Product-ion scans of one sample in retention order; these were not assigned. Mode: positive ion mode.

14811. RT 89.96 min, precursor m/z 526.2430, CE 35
Ion m/z	Rel. Int. (%)
185.1401	14
186.0655	15
285.1530	18
394.3551	17
417.1790	13
449.2296	12
481.4344	14
491.4083	13
508.4649	100
509.3497	18

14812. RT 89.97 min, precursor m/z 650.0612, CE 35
Ion m/z	Rel. Int. (%)
287.7124	40
519.3098	49
520.3421	45
533.2897	36
561.5150	34
590.3373	34
591.3508	60
593.3358	48
603.3294	42
631.4867	100

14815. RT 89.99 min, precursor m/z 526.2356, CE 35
Ion m/z	Rel. Int. (%)
271.1300	16
355.2516	16
398.9563	25
417.1136	20
463.5496	16
480.2769	20
490.5160	21
507.4464	100
508.2829	82
509.2628	25

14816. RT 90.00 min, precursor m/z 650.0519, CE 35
Ion m/z	Rel. Int. (%)
271.3153	21
517.3163	22
519.4370	51
535.0717	23
575.4018	23
591.4136	25
593.0963	20
613.5032	29
631.4205	100
632.2971	32

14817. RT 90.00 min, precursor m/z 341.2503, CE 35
Ion m/z	Rel. Int. (%)
149.0266	4
177.0942	5
217.2367	3
247.2706	4
259.1107	4
305.1821	5
323.3315	100

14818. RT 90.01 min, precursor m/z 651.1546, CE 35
Ion m/z	Rel. Int. (%)
271.0765	97
272.1815	95
433.4891	6
476.0443	5
519.0804	21
520.1053	100
566.0087	8
591.4046	4
633.2950	14
634.3887	8

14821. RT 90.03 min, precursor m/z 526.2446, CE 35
Ion m/z	Rel. Int. (%)
185.0828	19
186.0796	13
267.0435	17
346.0897	9
407.1652	12
449.3211	11
466.1884	20
489.9144	14
507.5027	100
508.3864	61

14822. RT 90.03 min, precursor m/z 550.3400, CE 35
Ion m/z	Rel. Int. (%)
200.9191	20
313.1157	24
405.1036	30
462.1097	22
471.1146	23
506.4193	37
522.6619	19
531.3847	32
532.3712	100
533.2265	22

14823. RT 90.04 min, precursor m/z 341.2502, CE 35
Ion m/z	Rel. Int. (%)
135.0154	4
149.0175	4
162.9426	4
177.0251	7
187.0690	3
259.1560	6
305.2812	4
313.2233	3
323.2170	100

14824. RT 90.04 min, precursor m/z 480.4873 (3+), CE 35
Ion m/z	Rel. Int. (%)
295.2987	28
393.4368	22
401.7432	32
409.2940	17
418.7601	21
423.3372	17
435.2332	21
453.1761	21
462.4652	100
463.2492	29

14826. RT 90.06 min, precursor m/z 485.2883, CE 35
Ion m/z	Rel. Int. (%)
223.0034	12
295.2429	16
309.3121	16
325.0888	9
331.3223	17
353.2524	16
397.2590	14
425.1222	13
467.2747	100
468.3369	57

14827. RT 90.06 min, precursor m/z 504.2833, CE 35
Ion m/z	Rel. Int. (%)
243.1903	14
370.3370	15
375.2007	18
397.1046	45
397.9640	52
432.6938	16
445.2709	61
447.3157	24
486.7129	32
487.4307	100

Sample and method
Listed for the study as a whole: Petroselinum crispum, blank sample
Instrument: LTQ-FT (Thermo Fisher Scientific)
Run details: cultivar: Paramount; treatment: greenhouse grown, 15N labeled; organism: Petroselinum crispum; tissue: shoot
Dataset: LC-MS analysis of parsley
